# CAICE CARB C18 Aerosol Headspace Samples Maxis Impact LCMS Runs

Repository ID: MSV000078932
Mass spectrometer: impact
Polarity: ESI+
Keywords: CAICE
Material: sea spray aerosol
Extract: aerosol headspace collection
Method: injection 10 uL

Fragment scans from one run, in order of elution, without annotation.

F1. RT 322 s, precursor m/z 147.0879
strong (>30%): 131.0598 132.0687
medium (5-30%): 104.0504 119.0603 133.0710
weak (<5%): 92.0472 145.0784

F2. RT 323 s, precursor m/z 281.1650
strong (>30%): 171.0630
medium (5-30%): 105.0607 114.0423 126.0728 133.1010 147.0392 156.8890 172.0687 174.9062 180.0709 183.0823 184.0878 185.0865 194.0758 216.9178 221.1025 249.0799 279.1567

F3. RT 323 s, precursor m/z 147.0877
strong (>30%): 131.0602 132.0684 147.0916
medium (5-30%): 104.0488 119.0613 133.0713
weak (<5%): 92.0478

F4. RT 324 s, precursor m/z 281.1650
strong (>30%): 171.0637 183.0700
medium (5-30%): 98.9744 147.0512 153.0506 169.1488 172.0709 174.8987 185.0576 192.9112 193.1000 201.0794 201.8959 217.8324 218.8991 219.0925 223.1028 237.1040

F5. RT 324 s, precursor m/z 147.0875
strong (>30%): 131.0611 132.0688
medium (5-30%): 104.0477 119.0590 133.0703
weak (<5%): 92.0507

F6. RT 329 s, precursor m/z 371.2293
strong (>30%): 105.9800 111.0467 125.0168 133.0751 140.1060 169.0999 195.1190 227.0950 249.0205 252.1147 258.1591 276.9901 295.0611 295.9123 297.9923 327.1540 329.1919 345.2448

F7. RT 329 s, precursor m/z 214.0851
strong (>30%): 114.9471 132.9590 142.9525
medium (5-30%): 115.9609 116.9258 131.9475 131.9703 141.0033 142.9781 149.9673 150.9687 156.9476 167.0863 168.0903 174.0016 184.0799 198.1361 201.0184

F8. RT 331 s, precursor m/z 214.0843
strong (>30%): 114.9479 130.9649 132.9589 142.9520 158.9393
medium (5-30%): 109.0959 112.0885 114.0317 116.9402 116.9854 123.0832 130.0764 148.9747 150.9678 151.0089 156.0122 167.9783 183.0394

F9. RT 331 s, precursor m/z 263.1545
strong (>30%): 108.0515 124.9945 148.9820 168.9395 177.9505 181.9331 182.0538 183.0709 184.0717 184.1284 184.9874 187.0242 190.9855 200.1227 205.1188 208.1487 213.9931 218.0557

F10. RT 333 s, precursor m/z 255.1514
strong (>30%): 132.9604 142.9552 195.1418
medium (5-30%): 101.9552 114.9472 115.9495 116.9264 123.1141 124.0492 139.0757 149.1301 150.9710 151.1419 159.0372 173.9636 188.0264 191.9679 197.0543

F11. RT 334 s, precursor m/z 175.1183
strong (>30%): 132.0677
medium (5-30%): 100.9893 104.0481 131.0606 133.0699 145.0173 145.0795 159.0899
weak (<5%): 98.9745 105.0689 109.0544 119.0601 146.0816 157.0198 163.0259

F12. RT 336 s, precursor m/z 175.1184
strong (>30%): 131.0601 132.0682
medium (5-30%): 119.0623 133.0726 145.0771 159.0926
weak (<5%): 98.9768 146.0842

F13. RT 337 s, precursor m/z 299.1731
strong (>30%): 98.9747 111.1242 119.0572 126.0238 132.9682 133.1012 137.0952 147.0513 147.0803 155.0054 169.0843 171.0864 201.0916 201.1311 210.0754 223.0762 247.0848 266.1793

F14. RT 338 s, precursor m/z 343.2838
strong (>30%): 240.2346
medium (5-30%): 83.8951 109.1001 118.1216 123.1207 131.0877 138.9807 153.0138 163.9777 183.1727 185.1795 199.0215 200.0299 213.1387 221.1203 226.0413 241.2360 303.0077

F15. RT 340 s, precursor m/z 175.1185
strong (>30%): 131.0600 132.0682
medium (5-30%): 98.9761 119.0626 133.0721 145.0765 146.0820 159.0912
weak (<5%): 104.0440 132.9568 134.0735

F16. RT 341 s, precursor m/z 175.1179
strong (>30%): 132.0683
medium (5-30%): 98.9752 119.0603 131.0612 133.0739 145.0766 146.0851 159.0965

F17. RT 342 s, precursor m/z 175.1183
strong (>30%): 131.0616 132.0686
medium (5-30%): 119.0621 133.0722 145.0775 146.0837
weak (<5%): 49.0117 69.9556 98.9721 104.0507 105.0689 119.0182 124.0493 134.0665 134.9569 157.0772 159.0906 173.1067

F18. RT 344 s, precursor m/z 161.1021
strong (>30%): 131.0587 132.0684
medium (5-30%): 77.8917 98.9648 99.9781 100.9756 103.0525 105.0567 108.9755 130.9420 133.0715 137.0231 145.0760 146.0716 146.0884 146.1100 147.0876 149.0621

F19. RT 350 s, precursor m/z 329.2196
strong (>30%): 107.0863 124.0869 132.0503 149.0250 151.1428 163.9090 169.0714 175.0893 177.0974 179.0878 199.0833 215.0417 245.9107 249.0801 263.2643 269.0356 275.0771 314.0872

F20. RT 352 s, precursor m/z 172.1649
strong (>30%): 131.0613 132.0688
medium (5-30%): 92.0516 104.9996 105.0734 119.0616 124.9945 125.0546 131.0854 131.1036 136.0912 144.1336 145.0788 147.0176 149.1908 152.1370 159.0873 161.0956

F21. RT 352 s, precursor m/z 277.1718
strong (>30%): 179.1058 235.1703
medium (5-30%): 107.0863 131.0860 135.0786 144.0922 147.0827 153.0729 159.0864 159.1144 161.0927 173.1281 177.0948 180.1157 216.1425 219.1381 236.1737 275.1661

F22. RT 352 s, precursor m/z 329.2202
strong (>30%): 135.1140 149.0945 151.1501 153.1024 175.0129 187.0460 187.1365 203.1215 204.1487 207.0400 209.1024 214.0194 230.0683 231.1010 247.0724 251.0769 287.1054 307.0887

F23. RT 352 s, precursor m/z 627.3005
strong (>30%): 271.1388 277.0779 307.1618 313.0967 334.1443 351.1476 369.1616
medium (5-30%): 289.1507 295.0859 321.1316 325.1639 329.1570 333.1378 352.1511 370.1651 387.1749 565.3074 624.0439

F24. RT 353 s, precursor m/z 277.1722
strong (>30%): 179.1082 235.1727 236.1751
medium (5-30%): 97.9675 132.9610 146.0715 157.1009 159.1175 171.1411 177.0913 189.0914 201.0917 203.1215 205.0539 205.0875 219.1381 221.1174 275.1618

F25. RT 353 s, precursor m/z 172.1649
strong (>30%): 132.0689
medium (5-30%): 72.0654 103.9933 106.9135 112.9619 116.9338 118.0489 119.0581 128.9495 130.9671 131.0613 133.8342 142.9591 143.0756 145.0787 158.0832 161.0912 172.1671

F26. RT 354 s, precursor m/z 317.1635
strong (>30%): 98.9714 117.0715 119.0637 119.0898 124.9968 132.0092 166.0648 179.0452 203.1062 208.9615 226.9901 230.0653 233.1008 245.1663 259.0712 261.1459 262.1488 317.1607

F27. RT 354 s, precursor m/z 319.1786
strong (>30%): 95.0891 109.0234 149.9887 157.0823 159.1201 178.9150 197.1606 198.0495 203.1065 203.9984 204.0240 216.0723 236.1804 261.1485 262.1479 263.1613 317.1420 317.1727

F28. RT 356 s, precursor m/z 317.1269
strong (>30%): 87.8908 107.0865 123.0777 132.9547 135.1188 139.0489 153.0584 153.1346 159.0926 185.0608 203.1142 211.0337 215.1011 219.0144 221.1164 261.1481 277.1495 281.2028

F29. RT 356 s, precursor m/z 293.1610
strong (>30%): 149.0243
medium (5-30%): 97.0676 98.9815 123.0061 123.0774 133.1106 150.0263 167.0428 168.9261 178.0198 187.0653 209.9307 212.1099 217.0720 227.9372 288.0466 291.1626 291.1938

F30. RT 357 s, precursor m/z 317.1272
strong (>30%): 111.0866 112.1139 121.1079 141.0562 157.0075 164.1409 173.0822 176.0089 201.0834 203.8336 205.0563 211.0654 217.0880 236.0923 244.9019 261.1440 264.0943 315.1808

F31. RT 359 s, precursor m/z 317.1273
strong (>30%): 98.9759 119.0339 121.0992 123.0789 131.0886 139.1051 189.0396 193.0580 195.1136 197.0874 198.1167 203.1037 215.0992 233.1053 245.0783 274.9775 275.1157 286.9305

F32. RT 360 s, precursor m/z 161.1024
strong (>30%): 131.0616 132.0681 145.0763
medium (5-30%): 60.9958 98.9745 102.9739 103.0445 104.0502 108.0600 116.0518 117.0673 119.0622 133.0694 135.0979 143.0638 144.0638 146.0844 147.0853

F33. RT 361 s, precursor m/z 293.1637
strong (>30%): 149.0245
medium (5-30%): 112.9894 121.0277 123.0811 133.0669 150.0257 150.9131 161.0610 162.0811 170.9253 172.9880 177.0710 197.0618 203.9386 227.0711 247.0975 248.1193 269.0585

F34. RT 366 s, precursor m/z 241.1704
strong (>30%): 98.9736
medium (5-30%): 100.9736 109.0607 135.1167 139.1121 140.0018 140.0283 147.0562 155.0698 156.0793 166.0956 169.1077 174.8973 184.0799 185.0498 195.0024 197.0320 215.0884

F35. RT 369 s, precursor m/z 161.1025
strong (>30%): 132.0681
medium (5-30%): 98.9755 102.9679 115.0089 119.0604 120.0641 131.0588 132.0916 133.0757 143.0710 144.0885 145.0772 146.0821 146.1018 147.1118 153.0288 158.0283 159.0938

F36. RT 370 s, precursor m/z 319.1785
strong (>30%): 261.1440
medium (5-30%): 122.0705 127.1157 133.0601 145.0329 147.1142 157.0549 161.1383 174.9079 175.0789 183.1181 199.0667 201.0496 203.0321 232.9581 250.1768 284.1180 301.2073

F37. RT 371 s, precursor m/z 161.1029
strong (>30%): 132.0686 145.0770
medium (5-30%): 60.0258 69.9440 98.9790 104.9935 119.0606 121.0072 128.0658 128.8727 131.0603 131.0889 133.0729 143.8521 146.0847 147.0890 153.0631 159.0893

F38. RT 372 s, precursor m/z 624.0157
strong (>30%): 622.0280
medium (5-30%): 477.9887 540.0046
weak (<5%): 475.9926 558.0161

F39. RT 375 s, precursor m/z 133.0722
strong (>30%): 88.9641 92.0519 118.0535 131.0626
medium (5-30%): 46.0138 91.0507 93.0554 93.0591 95.1045 98.0830 103.8494 106.0660 117.0521 119.0507

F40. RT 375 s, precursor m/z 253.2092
strong (>30%): 141.0916
medium (5-30%): 107.0851 113.0589 119.0847 127.0762 135.1163 142.0976 142.9514 149.0241 153.1278 155.1105 167.1060 167.1416 169.1208 191.1780 197.1534 209.1901 211.1762

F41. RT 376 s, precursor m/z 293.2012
strong (>30%): 108.0909 149.0253 175.0635 199.1128 231.0861
medium (5-30%): 91.8991 103.9569 109.1002 120.0967 150.0325 160.0974 165.0883 166.0316 167.9247 191.0242 191.0709 200.1089 209.0826

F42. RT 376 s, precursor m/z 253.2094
strong (>30%): 141.0907
medium (5-30%): 97.0623 99.0419 107.0858 113.0595 114.9468 127.0770 128.0771 129.0895 132.9611 135.1164 142.0950 142.9605 153.0911 155.1056 167.1051 195.1397 197.1560

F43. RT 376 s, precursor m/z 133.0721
strong (>30%): 86.9721 92.0501 93.0503 118.0521 119.0877 131.0584
medium (5-30%): 74.0697

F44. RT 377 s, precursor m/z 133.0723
strong (>30%): 48.0143 92.0489 93.0534 100.0029 104.0461 118.0553 119.0595 121.0882 131.0578
medium (5-30%): 47.8972

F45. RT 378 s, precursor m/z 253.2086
strong (>30%): 113.0618 132.9581 141.0912
medium (5-30%): 61.0176 108.1240 127.0758 130.9740 137.1326 138.0400 142.9555 153.0942 153.1304 155.1096 157.1333 167.9126 173.9702 197.1587 236.1314

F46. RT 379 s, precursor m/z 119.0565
strong (>30%): 119.0594
medium (5-30%): 92.0493 105.0730

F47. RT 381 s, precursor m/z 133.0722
strong (>30%): 92.0480 93.0522 98.8685 131.0587
medium (5-30%): 74.0525 78.9854 102.9354 104.0501 104.0643 105.0505 112.8668 116.8994 117.0542 118.0502 119.0565 122.9641

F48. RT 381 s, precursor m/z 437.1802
strong (>30%): 145.0159 155.9899 167.0040 172.0293 186.1116 201.9301 212.9878 275.1562 279.1952 303.1204 327.1469 331.1479 353.0326 354.2218 355.1730 378.1616 383.9766 431.1558

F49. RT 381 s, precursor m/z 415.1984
strong (>30%): 119.0859 120.0901
medium (5-30%): 70.0837 105.0690 117.0687 133.0664 135.0791 143.0970 174.9787 195.1356 204.0947 231.0735 234.0974 293.0628 336.9703 351.1744 375.1321 392.0495

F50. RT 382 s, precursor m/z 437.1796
strong (>30%): 169.0067 177.9905 185.0090 199.0607 215.0912 242.0995 249.1804 251.3163 260.8594 293.9552 317.1499 340.0324 357.1995 362.1470 373.2855 380.9081 410.9911 416.0011

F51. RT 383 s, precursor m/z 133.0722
strong (>30%): 92.0492 93.0556 118.0510 131.0596
medium (5-30%): 88.9885 92.1013 98.9714 103.0646 104.0481 114.8572 119.0594 119.0768 130.9626

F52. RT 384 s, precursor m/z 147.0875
strong (>30%): 131.0607 132.0686
medium (5-30%): 119.0607 133.0742

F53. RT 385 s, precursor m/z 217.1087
strong (>30%): 132.9580 142.9547
medium (5-30%): 98.9720 114.9443 115.9446 121.0181 124.9345 130.0470 133.0118 139.0534 141.0680 143.9571 159.9489 161.0422 173.0986 181.0999 182.0861 192.9750

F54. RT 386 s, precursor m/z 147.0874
strong (>30%): 131.0602 132.0682
medium (5-30%): 119.0604 133.0705

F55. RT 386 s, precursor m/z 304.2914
strong (>30%): 212.2393
medium (5-30%): 91.0523 92.0554 127.1088 150.1371 158.8817 163.1181 178.0592 187.0677 191.0350 213.2461 225.0983 237.9221 251.0925 251.9251 285.1173 287.1625 296.9254

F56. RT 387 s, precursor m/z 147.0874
strong (>30%): 131.0607 132.0689
medium (5-30%): 104.0476 119.0605 133.0703

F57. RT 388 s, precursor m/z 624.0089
strong (>30%): 622.0288
medium (5-30%): 540.0060
weak (<5%): 475.9951 477.9870 558.0158

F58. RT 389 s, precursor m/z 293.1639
strong (>30%): 131.0853 203.1060
medium (5-30%): 123.1127 128.9947 132.0891 137.1093 143.0019 148.9748 171.9095 178.9175 191.0574 204.1189 213.0837 227.9365 237.1500 274.2039 291.1595 291.1837

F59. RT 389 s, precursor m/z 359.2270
strong (>30%): 115.0043 121.9387 123.1340 133.0825 171.0319 186.0954 187.0271 197.0432 201.0438 201.0805 219.1378 241.0643 256.9621 268.0938 275.1795 292.9846 295.1329 345.1673

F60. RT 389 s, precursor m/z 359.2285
strong (>30%): 134.1105 135.0078 135.0471 140.0214 199.0695 203.0707 233.1190 235.9115 242.9949 244.0438 256.9675 274.1811 276.8315 304.1654 327.0358 347.0210 351.1860 355.1510
